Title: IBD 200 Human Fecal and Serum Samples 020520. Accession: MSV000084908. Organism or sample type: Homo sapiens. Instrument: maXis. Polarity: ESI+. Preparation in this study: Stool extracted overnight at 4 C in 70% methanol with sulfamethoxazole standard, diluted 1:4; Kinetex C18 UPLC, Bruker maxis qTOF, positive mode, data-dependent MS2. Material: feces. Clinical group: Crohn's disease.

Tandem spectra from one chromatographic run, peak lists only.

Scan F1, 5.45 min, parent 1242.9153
355.264,2;373.274,7;426.322,31;427.326,8;431.278,24;432.281,4;632.413,4;632.914,3;799.573,2;817.584,48;818.589,23;819.591,8;834.609,22;835.613,12;836.557,3;836.620,3;837.056,2;839.565,100;840.569,35;841.571,3;855.533,5

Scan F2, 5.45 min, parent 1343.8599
431.279,2;839.565,100;840.568,53;841.571,14;842.573,3

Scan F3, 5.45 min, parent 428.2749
213.166,4;245.155,5;247.171,2;319.244,2;337.254,5;355.264,100;356.267,23;357.270,3;373.274,13;374.278,3;411.221,2

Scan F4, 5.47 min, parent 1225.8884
355.264,13;356.269,3;373.275,44;374.278,11;391.286,6;781.560,3;799.572,14;800.574,6;801.579,2;817.583,100;818.587,58;819.587,16;820.594,3

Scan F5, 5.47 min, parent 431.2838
105.070,10;107.085,11;119.085,6;131.088,8;133.101,11;135.117,12;145.101,17;147.118,21;153.092,7;157.101,13;159.115,11;171.117,8;183.115,6;186.135,6;199.147,11;201.170,7;211.151,7;213.163,27;214.170,9;227.182,17;239.179,10;245.157,11;254.204,22;255.212,7;287.202,7;337.253,9;355.264,100;356.267,51;357.269,16;393.210,62;394.215,15;409.190,7;411.223,78;412.228,29;413.233,6;429.233,90

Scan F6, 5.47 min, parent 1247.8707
426.322,7;427.326,5;431.278,26;432.278,8;817.582,6;818.587,12;819.589,4;834.610,3;835.612,6;839.564,100;840.569,54;841.572,15;842.571,3;855.529,2

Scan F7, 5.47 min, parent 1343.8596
431.278,3;839.565,100;840.567,51;841.572,16;842.573,3

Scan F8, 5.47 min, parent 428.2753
199.150,2;213.164,2;227.181,2;245.155,4;319.242,3;337.253,4;355.264,100;356.268,23;357.270,4;373.275,15;374.278,4

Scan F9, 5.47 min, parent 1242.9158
355.260,3;373.275,7;426.323,38;427.327,9;428.326,3;431.278,30;432.281,2;632.411,2;817.582,51;818.588,22;819.587,7;834.609,20;835.613,10;836.622,3;839.565,100;840.568,32;841.567,2

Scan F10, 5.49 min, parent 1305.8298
431.280,3;489.237,35;490.240,8;491.234,14;839.562,9;840.569,9;841.572,4;861.551,7;862.542,4;895.519,3;897.523,100;898.528,51;899.522,51;900.526,18;901.537,3

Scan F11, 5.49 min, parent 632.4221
137.058,7;211.097,3;223.091,3;225.076,3;225.116,3;227.174,4;245.150,3;325.161,3;337.256,6;355.264,100;356.266,18;357.272,4;369.185,3;373.274,57;374.276,14;410.263,3;410.758,3;417.240,3;419.262,6;419.767,4;428.267,10;428.770,7;431.278,19;432.282,7;437.275,4;447.237,8;448.244,4;465.253,13;605.397,3;623.413,5;623.909,4;629.313,5;632.414,9

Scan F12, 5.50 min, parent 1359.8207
547.271,2;839.565,7;855.527,100;856.537,51;857.536,19;858.543,4;897.530,3;897.602,3;898.523,3;913.492,21;914.504,8;915.477,7;916.503,4;919.510,14;920.499,8;921.523,3;948.580,3;949.470,6;950.461,3;951.470,6;1263.818,18;1264.823,13;1265.838,5;1266.830,4;1276.432,3;1285.794,4;1286.788,8;1321.744,3;1321.798,3;1322.765,5;1323.786,5

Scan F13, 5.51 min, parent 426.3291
81.071,5;105.071,6;107.086,12;109.101,6;119.085,9;121.104,5;133.102,7;145.101,8;147.118,10;157.101,4;159.116,10;161.132,6;171.117,5;183.116,5;185.133,6;193.126,5;199.148,17;213.164,15;215.178,5;227.144,5;227.179,8;239.178,5;241.192,5;245.156,10;247.170,5;254.202,8;255.210,6;259.170,5;261.185,4;273.187,5;337.252,9;355.264,100;356.268,32;393.210,21;411.220,21;412.222,6

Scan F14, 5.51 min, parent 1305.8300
489.237,35;489.318,5;490.235,8;491.233,13;492.228,7;839.556,8;840.561,10;841.571,5;861.549,6;862.548,3;895.513,3;897.522,100;898.528,47;899.519,39;900.515,19;901.532,7

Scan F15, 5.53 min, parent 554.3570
120.081,53;121.098,8;159.120,6;165.055,6;166.087,63;167.089,6;173.128,5;181.084,6;182.082,8;209.132,12;213.166,10;223.149,15;225.164,7;227.144,12;237.112,6;241.160,13;253.162,12;279.176,10;281.183,6;293.192,7;293.222,6;307.244,11;311.236,6;317.228,26;318.228,9;335.237,100;336.241,28;346.214,6;353.249,45;355.265,10;371.259,12;447.237,7;500.319,20;507.193,6;518.323,10;519.334,6

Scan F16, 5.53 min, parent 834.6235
337.252,2;355.263,14;356.271,6;373.273,24;374.278,8;391.288,3;426.322,14;427.325,2;431.277,100;432.284,21;449.287,2

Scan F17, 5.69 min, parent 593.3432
124.076,8;180.103,100;181.106,13;303.171,54;304.174,11;343.167,12;344.173,10;468.249,8;469.255,4

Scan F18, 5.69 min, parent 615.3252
123.045,3;146.061,6;180.101,2;202.084,56;203.090,6;281.161,4;303.167,2;313.153,100;314.155,24;325.153,62;326.158,8;327.156,4;347.125,2;366.154,2;367.159,3;490.230,11;615.317,35

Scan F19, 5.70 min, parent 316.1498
82.066,4;121.089,5;124.078,10;138.092,6;160.043,5;166.085,5;180.102,100;181.107,5;204.034,26;205.038,4;210.044,7;222.045,19;236.056,6

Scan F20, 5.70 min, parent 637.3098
101.062,7;224.067,49;225.071,15;313.154,29;335.134,100;336.139,25;347.134,42;348.137,12;387.133,18;459.344,8;512.224,11;617.292,14;618.288,6;634.343,5;637.305,41

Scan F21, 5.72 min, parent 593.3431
124.076,6;180.103,100;181.106,11;303.171,62;304.174,11;343.166,10;344.172,8;468.249,10;469.253,4

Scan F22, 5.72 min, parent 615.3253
146.059,7;180.102,6;188.073,2;190.086,5;202.084,57;203.088,5;281.163,5;313.152,100;314.156,23;315.159,7;325.152,61;326.155,18;327.151,3;329.118,2;365.328,3;366.152,2;367.161,6;368.162,2;383.332,4;490.232,13;491.233,8

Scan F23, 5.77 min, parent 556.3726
107.089,7;120.080,25;133.100,11;137.056,8;139.075,9;147.117,15;159.116,12;161.137,6;163.111,8;164.921,9;166.087,100;167.088,7;171.121,6;173.135,7;185.130,6;199.150,17;201.163,8;209.133,31;213.162,32;214.166,6;223.148,13;225.162,11;227.142,21;235.131,9;241.193,7;248.129,28;295.204,7;295.246,10;296.250,7;319.246,43;320.242,10;337.254,93;338.254,32;457.330,9;502.331,44;503.335,21

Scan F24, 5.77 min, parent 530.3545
107.091,72;123.042,53;237.110,100;435.243,88;465.247,58;493.201,58;495.209,54

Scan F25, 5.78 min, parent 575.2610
87.049,15;136.920,14;137.055,16;164.084,19;166.088,25;188.066,22;197.080,16;204.068,22;227.151,17;319.242,17;337.255,38;338.265,17;395.223,22;413.264,100;431.274,23;502.328,38;505.189,21;560.333,67

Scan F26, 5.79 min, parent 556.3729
107.087,6;119.086,5;120.082,58;136.076,10;159.117,8;161.134,5;165.056,6;166.087,100;167.091,12;182.083,12;183.115,5;199.150,10;201.167,5;209.133,21;211.150,10;213.165,14;215.178,6;225.164,8;227.145,23;227.180,12;229.160,7;237.166,7;241.196,8;248.129,15;255.176,6;293.228,6;295.208,7;295.242,8;309.257,5;319.242,35;320.246,8;337.254,75;338.259,27;339.266,7;502.334,42;503.335,18

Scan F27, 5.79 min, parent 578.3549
177.163,9;188.068,44;413.265,100;414.277,21;415.275,13;560.339,55;561.340,22;562.336,13;565.161,10;576.326,14

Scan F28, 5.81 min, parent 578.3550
142.937,16;147.123,13;204.065,13;391.206,13;396.268,14;413.265,100;560.335,30

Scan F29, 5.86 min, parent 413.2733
95.085,9;121.104,18;135.115,13;136.123,9;137.057,11;145.101,24;149.100,9;149.133,10;157.022,9;158.100,11;159.117,21;161.133,8;162.099,10;165.054,9;171.112,10;173.131,19;187.149,11;199.150,11;203.142,13;211.091,10;211.152,11;214.166,12;247.167,17;283.126,10;337.254,37;338.260,28;339.260,12;355.261,43;356.267,21;393.219,9;411.220,100

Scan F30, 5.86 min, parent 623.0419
289.946,7;331.956,8;351.961,9;353.956,6;393.971,17;413.978,12;415.975,10;455.987,18;457.984,5;475.994,19;477.988,34;540.005,100;541.013,11;558.017,29

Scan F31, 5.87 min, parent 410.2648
95.086,2;107.086,2;137.096,2;147.117,3;159.116,2;161.134,3;177.129,3;187.149,6;190.130,2;191.141,6;199.151,5;201.163,2;207.140,8;213.164,3;215.143,2;227.143,3;227.186,2;229.159,2;241.194,4;247.172,6;255.169,3;255.212,6;277.200,3;309.259,3;319.239,5;337.253,44;338.254,10;339.255,5;355.264,100;356.269,22;357.274,8;373.274,35;374.280,10;391.290,3;392.245,6;392.749,5

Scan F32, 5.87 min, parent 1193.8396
413.267,100;414.271,27;415.273,5;608.405,5;608.902,3;800.533,4;801.037,4;803.543,28;804.545,17;805.557,5

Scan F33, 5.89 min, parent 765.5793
121.099,2;135.117,3;147.118,3;161.133,4;191.143,3;195.141,2;215.180,2;247.168,6;275.199,4;337.254,15;338.257,8;339.271,6;355.264,62;356.267,18;357.278,100;358.282,28;359.291,4;373.274,75;374.276,23;375.285,4;391.282,21;392.290,5

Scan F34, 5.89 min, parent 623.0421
269.939,5;287.947,5;289.943,5;331.955,9;351.959,6;393.970,21;413.976,10;415.969,8;455.992,17;457.984,5;475.995,22;477.990,39;540.007,100;541.011,11;558.018,29

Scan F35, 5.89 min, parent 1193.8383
413.267,100;414.269,26;415.274,3;803.542,34;804.544,16;805.555,8

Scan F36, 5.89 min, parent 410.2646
107.088,9;151.077,10;161.131,17;181.122,12;190.172,12;199.144,10;206.090,12;207.133,20;208.141,11;213.165,20;227.182,10;247.169,14;261.188,16;291.159,9;310.256,12;319.246,33;327.265,12;333.069,14;337.253,77;338.258,15;339.268,12;355.262,100;356.266,64;357.278,24;373.276,38;374.276,26;392.757,11

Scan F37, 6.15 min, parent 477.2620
82.946,3;179.106,3;250.183,3;391.211,3;395.225,20;396.231,10;413.239,47;414.236,10;416.283,3;431.202,3;431.249,96;432.249,33;433.262,5;449.258,100;450.266,22;451.267,3;467.265,4;475.241,3

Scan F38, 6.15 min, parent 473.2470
80.950,20;123.040,5;187.017,5;395.227,39;396.229,5;413.237,49;414.241,19;431.246,100;432.253,22;449.257,84;450.258,14

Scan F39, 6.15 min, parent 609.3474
107.083,4;111.086,3;121.100,6;133.096,3;135.119,3;149.136,6;163.149,7;189.165,9;190.167,3;195.102,5;195.138,4;198.082,3;215.178,6;247.167,4;261.187,6;275.201,8;279.123,5;323.145,4;339.275,5;357.280,72;358.283,32;359.290,3;395.190,3;395.239,4;413.236,14;415.285,25;416.285,10;431.246,60;432.252,19;434.236,4;449.257,100;450.261,25;451.259,5;467.270,7;533.266,4;609.340,26

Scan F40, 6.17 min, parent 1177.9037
357.279,100;358.283,26;359.286,3;375.290,36;376.293,10;393.300,8;394.303,2;749.572,4;750.572,2;785.592,19;786.596,11;787.598,3
